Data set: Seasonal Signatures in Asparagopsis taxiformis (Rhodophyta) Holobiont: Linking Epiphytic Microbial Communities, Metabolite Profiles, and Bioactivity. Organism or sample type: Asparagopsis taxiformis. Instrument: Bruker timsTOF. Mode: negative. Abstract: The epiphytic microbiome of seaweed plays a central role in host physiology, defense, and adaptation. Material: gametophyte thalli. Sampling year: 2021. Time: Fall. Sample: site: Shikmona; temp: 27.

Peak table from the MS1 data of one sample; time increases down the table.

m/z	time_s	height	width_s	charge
264.0516	236	1.4e3	7	-
162.9600	238	1.6e3	19	-
312.9144	239	2.0e3	117	-
156.9432	240	1.3e3	4	-
208.0619	243	1.3e3	10	-
255.2333	245	1.4e3	11	-
334.8965	250	2.8e3	91	-
204.9134	250	1.4e3	14	-
278.8074	253	3.0e3	24	-
274.8121	253	2.0e3	18	-
386.8539	253	2.0e3	19	-
162.9599	253	1.5e3	21	-
195.1028	255	3.4e3	38	-
213.1135	255	2.0e3	28	-
398.7557	256	2.2e3	30	-
420.1873	258	3.7e3	6	-
396.7581	260	1.6e3	18	-
122.9676	263	3.2e3	113	-
255.2329	263	1.4e3	14	-
280.0457	263	1.1e3	6	-
364.8076	267	1.5e3	6	-
496.9323	267	1.3e3	12	-
140.9783	268	1.6e3	73	-
358.7387	268	1.2e3	7	-
202.9752	269	2.5e3	12	-
362.8102	269	2.3e3	11	-
204.9714	270	1.7e3	22	-
369.0204	270	1.6e3	29	-
320.7592	273	3.1e3	13	-
143.9157	273	1.8e3	146	-
526.6810	273	1.7e3	8	-
318.7612	273	1.3e3	6	-
322.7575	274	3.1e3	14	-
401.0990	274	1.6e3	12	-
530.6771	274	1.6e3	10	-
280.0465	274	1.4e3	7	-
170.8451	274	1.2e3	8	-
180.8270	275	1.8e3	86	-
528.6787	276	2.7e3	13	-
404.7618	277	2.9e3	10	-
410.7557	277	2.7e3	11	-
184.8230	277	1.8e3	86	-
365.1966	277	1.7e3	13	-
143.1079	280	1.4e3	6	-
433.1253	283	2.3e3	16	-
271.1557	284	3.9e3	16	-
428.7489	284	1.7e3	10	-
421.1615	284	1.6e3	8	-
389.1359	284	1.6e3	7	-
466.7808	285	1.9e3	4	-
468.7786	286	1.6e3	7	-
424.7531	286	1.6e3	12	-
294.9097	287	3.9e3	11	-
470.7765	287	1.4e3	6	-
426.7505	288	3.2e3	17	-
397.2230	288	2.0e3	6	-
438.8487	289	3.5e3	8	-
436.8507	289	2.0e3	12	-
317.1238	289	2.0e3	6	-
197.1185	289	1.9e3	9	-
405.1300	290	1.9e3	12	-
440.8467	290	1.9e3	7	-
239.1290	290	1.9e3	21	-
195.1392	291	3.7e3	12	-
157.1237	291	2.7e3	10	-
316.8141	291	1.8e3	7	-
289.1292	291	1.4e3	21	-
315.2176	292	3.5e3	13	-
209.1552	292	3.2e3	11	-
499.0010	292	2.6e3	9	-
253.1449	293	3.6e3	13	-
269.1397	293	1.7e3	5	-
410.8538	293	1.4e3	9	-
373.1027	293	1.3e3	5	-
491.0322	294	2.9e3	19	-
399.2388	294	1.7e3	28	-
138.0561	294	1.6e3	48	-
326.7256	296	2.7e3	25	-
415.1143	297	2.8e3	20	-
367.2126	298	3.9e3	11	-
523.1194	298	2.9e3	34	-
411.2390	298	2.1e3	21	-
264.0784	298	2.0e3	8	-
330.7208	298	1.6e3	23	-
250.7535	299	1.7e3	22	-
252.7512	299	1.6e3	18	-
182.9888	299	1.1e3	8	-
414.6857	303	1.5e3	8	-
190.8986	304	4.1e3	10	-
328.7231	304	3.4e3	22	-
326.0882	304	3.0e3	14	-
154.1239	304	2.9e3	8	-
426.7813	304	2.2e3	6	-
683.0574	304	2.2e3	32	-
416.6838	304	2.0e3	9	-
462.6691	304	1.7e3	5	-
454.6761	304	1.7e3	5	-
366.8453	304	1.4e3	6	-
255.2327	304	1.1e3	8	-
600.6183	304	1.1e3	6	-
331.1302	305	3.5e3	17	-
368.8435	305	2.8e3	6	-
404.8204	305	2.4e3	9	-
319.1395	305	2.0e3	10	-
406.8179	305	2.0e3	6	-
564.5963	307	2.2e3	8	-
199.1338	307	2.2e3	15	-
393.1654	307	2.0e3	10	-
562.5974	307	1.9e3	7	-
261.0597	307	1.7e3	32	-
383.2067	308	2.1e3	7	-
572.6880	310	3.0e3	19	-
283.1551	310	2.6e3	8	-
190.0508	310	2.3e3	5	-
251.1286	310	2.1e3	9	-
335.1607	310	2.0e3	8	-
361.1397	310	1.5e3	6	-
437.1016	310	1.1e3	6	-
564.5801	311	3.2e3	9	-
539.1508	311	2.8e3	22	-
566.5769	311	2.7e3	7	-
403.1894	311	2.0e3	26	-
562.5839	311	1.7e3	6	-
541.1303	311	1.6e3	17	-
574.6862	311	1.3e3	9	-
452.7658	312	3.7e3	8	-
568.6910	312	3.5e3	20	-
371.0882	312	2.6e3	10	-
299.0444	312	2.4e3	25	-
297.1707	312	2.1e3	15	-
461.0206	312	1.9e3	10	-
561.0929	312	1.6e3	17	-
637.0163	312	1.6e3	23	-
561.1318	312	1.6e3	9	-
493.1085	312	1.5e3	11	-
653.0471	313	3.9e3	26	-
390.8455	313	3.0e3	9	-
554.6932	313	2.5e3	5	-
481.1628	313	2.4e3	16	-
394.8417	313	2.4e3	13	-
556.6908	313	1.7e3	4	-
589.0296	313	1.7e3	26	-
221.0671	314	4.1e3	31	-
419.1455	314	3.6e3	15	-
196.0614	314	3.5e3	15	-
421.2339	314	1.8e3	7	-
479.1638	315	2.8e3	14	-
397.2229	315	1.7e3	20	-
312.8223	315	1.3e3	33	-
518.6761	316	3.1e3	11	-
158.8450	316	2.9e3	52	-
138.0559	316	2.6e3	23	-
350.7336	316	2.3e3	6	-
549.7590	316	2.1e3	6	-
676.6631	316	2.0e3	6	-
196.0441	316	1.9e3	6	-
591.0295	316	1.6e3	25	-
471.0060	316	1.4e3	4	-
325.1656	317	3.0e3	10	-
344.7400	317	2.5e3	5	-
209.1546	317	2.4e3	7	-
459.0052	317	2.0e3	9	-
508.5723	317	1.2e3	5	-
514.6807	318	4.0e3	14	-
500.5799	318	3.9e3	8	-
390.7464	318	3.6e3	8	-
162.8409	318	2.6e3	57	-
394.7243	318	2.2e3	8	-
357.1022	318	1.4e3	8	-
370.6747	319	3.5e3	35	-
525.1346	319	1.6e3	29	-
401.0989	319	1.3e3	11	-
281.1759	319	1.3e3	13	-
651.0317	320	3.6e3	24	-
347.9742	320	2.2e3	5	-
635.0016	320	2.2e3	34	-
687.0094	320	1.1e3	12	-
559.0961	322	2.9e3	30	-
449.1554	322	2.1e3	27	-
341.2332	322	2.0e3	13	-
144.9647	322	1.8e3	144	-
667.0267	322	1.5e3	33	-
191.1077	323	4.0e3	9	-
227.1289	323	3.4e3	9	-
575.0341	323	1.9e3	20	-
381.2282	323	1.8e3	34	-
380.1357	323	1.4e3	6	-
534.5492	324	3.8e3	8	-
440.1814	324	2.2e3	6	-
306.0986	324	1.8e3	6	-
167.1080	324	1.7e3	9	-
476.7472	324	1.6e3	8	-
375.1561	324	1.3e3	18	-
550.7842	326	4.0e3	12	-
548.7864	326	3.8e3	8	-
374.6705	326	3.7e3	35	-
478.7455	326	3.1e3	10	-
311.1039	326	2.3e3	9	-
573.0348	326	1.9e3	20	-
143.0351	326	1.7e3	7	-
480.7441	326	1.6e3	6	-
373.1039	326	1.3e3	8	-
485.1135	327	3.6e3	16	-
764.9282	327	1.7e3	27	-
641.0203	327	1.6e3	20	-
449.1384	327	1.6e3	10	-
445.1241	327	1.6e3	10	-
591.0445	327	1.4e3	27	-
487.1105	327	1.2e3	6	-
483.1156	329	3.2e3	11	-
315.1574	329	2.8e3	8	-
220.1471	329	2.7e3	6	-
684.9687	329	2.0e3	25	-
625.0261	329	2.0e3	9	-
527.0704	329	1.7e3	20	-
443.0658	329	1.4e3	8	-
732.9574	329	1.3e3	15	-
619.0093	329	1.2e3	20	-
447.1399	330	2.8e3	25	-
164.0719	330	2.5e3	8	-
419.1095	330	1.9e3	16	-
361.1406	330	1.8e3	34	-
656.9973	330	1.6e3	20	-
627.0244	330	1.5e3	17	-
702.9474	330	1.5e3	13	-
639.0249	330	1.5e3	29	-
686.9687	330	1.3e3	12	-
562.5822	331	4.0e3	7	-
560.5833	331	3.5e3	7	-
446.7547	331	3.4e3	11	-
470.6721	331	3.4e3	5	-
643.0041	331	3.0e3	16	-
448.7525	331	2.5e3	6	-
472.6713	331	2.5e3	5	-
126.9360	331	2.2e3	8	-
564.5797	331	2.0e3	5	-
265.1447	331	1.8e3	5	-
510.6854	333	3.3e3	8	-
410.7107	333	2.9e3	6	-
440.9961	333	1.5e3	5	-
555.1455	333	1.5e3	17	-
700.9480	333	1.3e3	17	-
414.6830	333	1.2e3	15	-
345.1456	334	4.1e3	8	-
490.5957	334	3.8e3	11	-
496.5898	334	3.4e3	12	-
172.8833	334	2.9e3	7	-
357.1092	334	2.8e3	8	-
417.2046	334	1.1e3	9	-
383.2441	335	3.6e3	25	-
429.1302	335	3.1e3	10	-
566.6937	335	2.5e3	8	-
170.8854	335	2.3e3	8	-
356.7178	335	1.9e3	6	-
354.7203	335	1.9e3	5	-
427.2695	335	1.5e3	14	-
634.9101	335	1.3e3	6	-
495.1252	335	1.3e3	21	-
496.6877	336	4.1e3	7	-
504.6797	336	3.8e3	7	-
488.7473	336	3.8e3	7	-
507.1249	336	3.7e3	15	-
486.7495	336	3.6e3	7	-
667.0630	336	3.3e3	14	-
349.2494	336	2.2e3	7	-
139.0766	336	1.7e3	5	-
541.1663	338	2.2e3	16	-
375.2647	338	2.0e3	5	-
563.0465	338	1.8e3	17	-
616.9248	338	1.8e3	8	-
444.6752	338	1.6e3	4	-
534.8429	338	1.4e3	7	-
357.9938	339	3.1e3	5	-
359.9914	339	2.7e3	5	-
594.6589	339	2.0e3	4	-
409.2703	339	1.9e3	7	-
529.0641	339	1.6e3	21	-
616.9135	339	1.6e3	11	-
614.9118	339	1.6e3	9	-
654.9804	339	1.5e3	17	-
337.2023	340	3.2e3	8	-
391.1511	340	3.2e3	9	-
426.8682	340	2.4e3	4	-
422.8717	340	2.2e3	7	-
367.2126	340	1.9e3	29	-
565.0447	340	1.5e3	21	-
511.8502	341	2.2e3	7	-
496.6521	341	1.9e3	7	-
379.2124	341	1.9e3	19	-
225.1132	341	1.7e3	8	-
313.2388	341	1.5e3	4	-
415.1887	342	2.6e3	9	-
571.0196	342	2.5e3	19	-
534.7355	342	2.4e3	4	-
480.9901	342	2.2e3	6	-
502.6474	342	2.0e3	5	-
479.0301	342	1.3e3	4	-
240.8325	342	1.2e3	4	-
496.6305	343	3.4e3	8	-
573.0180	343	2.8e3	16	-
494.6321	343	2.7e3	8	-
486.6233	343	2.0e3	4	-
511.1560	343	1.8e3	12	-
593.0439	343	1.4e3	29	-
391.2961	344	3.7e3	9	-
688.9210	344	1.7e3	13	-
367.0937	344	1.4e3	5	-
371.1249	345	4.1e3	17	-
489.0521	345	3.7e3	9	-
544.6738	345	2.9e3	19	-
550.6683	345	2.6e3	19	-
484.7287	345	2.5e3	7	-
437.3016	345	2.3e3	5	-
300.9181	345	2.0e3	5	-
526.5769	345	1.9e3	5	-
568.9788	345	1.6e3	15	-
655.0619	345	1.5e3	21	-
652.9443	345	1.3e3	21	-
540.6770	347	3.0e3	15	-
527.0310	347	2.9e3	8	-
482.7309	347	2.6e3	7	-
542.6745	347	2.0e3	13	-
748.9372	347	2.0e3	36	-
516.7531	347	1.5e3	7	-
341.2336	347	1.4e3	17	-
700.9350	347	1.4e3	11	-
460.6531	348	3.6e3	7	-
463.1715	348	3.4e3	13	-
458.6559	348	3.4e3	8	-
518.7503	348	1.6e3	7	-
566.9789	348	1.4e3	7	-
698.9324	348	1.3e3	24	-
622.6021	350	2.7e3	6	-
620.6045	350	2.5e3	6	-
453.0296	350	2.1e3	10	-
628.6946	350	2.1e3	6	-
576.6659	350	2.0e3	7	-
526.0191	350	1.7e3	6	-
624.6481	351	4.1e3	19	1
431.1455	351	3.7e3	9	-
692.9081	351	2.2e3	18	-
564.6989	351	1.9e3	8	-
404.7626	352	4.1e3	8	-
582.6257	352	3.8e3	8	-
584.6230	352	3.6e3	7	-
465.1733	352	3.4e3	4	-
482.6906	352	3.3e3	8	-
486.6862	352	3.2e3	7	-
322.8387	352	2.7e3	6	-
630.6111	352	2.4e3	6	-
628.6144	352	2.1e3	5	-
580.6276	352	2.1e3	4	-
622.6502	352	2.0e3	15	-
161.1002	352	1.8e3	32	-
586.6215	352	1.7e3	4	-
365.0253	352	1.7e3	5	-
588.5655	352	1.5e3	6	-
400.7666	352	1.4e3	5	-
384.0313	353	3.7e3	7	-
562.7022	353	3.0e3	8	-
365.2333	353	2.8e3	13	-
514.6448	353	2.4e3	7	-
538.6776	353	2.3e3	15	-
560.7032	353	2.0e3	8	-
628.6434	353	1.7e3	8	-
730.9567	353	1.4e3	20	-
285.2072	354	3.5e3	11	-
548.5651	354	3.1e3	6	-
516.6436	354	2.3e3	7	-
706.9218	354	2.2e3	17	-
671.0127	354	1.6e3	23	-
208.9081	354	1.6e3	35	-
618.9257	354	1.4e3	10	-
619.0612	354	1.2e3	10	-
716.9583	354	1.1e3	10	-
387.1941	354	1.1e3	10	-
546.5680	355	3.0e3	6	-
433.1252	355	3.0e3	13	-
411.2386	355	2.7e3	23	-
545.0427	355	2.7e3	9	-
605.0290	355	2.3e3	30	-
778.9434	355	2.1e3	32	-
359.1242	355	2.0e3	7	-
510.1439	355	1.4e3	10	-
568.6501	357	2.4e3	10	-
574.5983	357	2.1e3	5	-
498.6860	357	2.0e3	5	-
584.5887	357	1.7e3	5	-
564.6550	357	1.7e3	8	-
645.0187	357	1.3e3	9	-
876.8455	358	3.6e3	21	-
167.1076	358	2.6e3	8	-
566.6524	358	2.4e3	10	-
501.0524	358	1.9e3	5	-
665.0484	358	1.8e3	32	-
556.6740	358	1.4e3	5	-
554.6760	359	3.5e3	7	-
522.7351	359	3.0e3	7	-
686.9504	359	2.6e3	20	-
375.1559	359	2.5e3	6	-
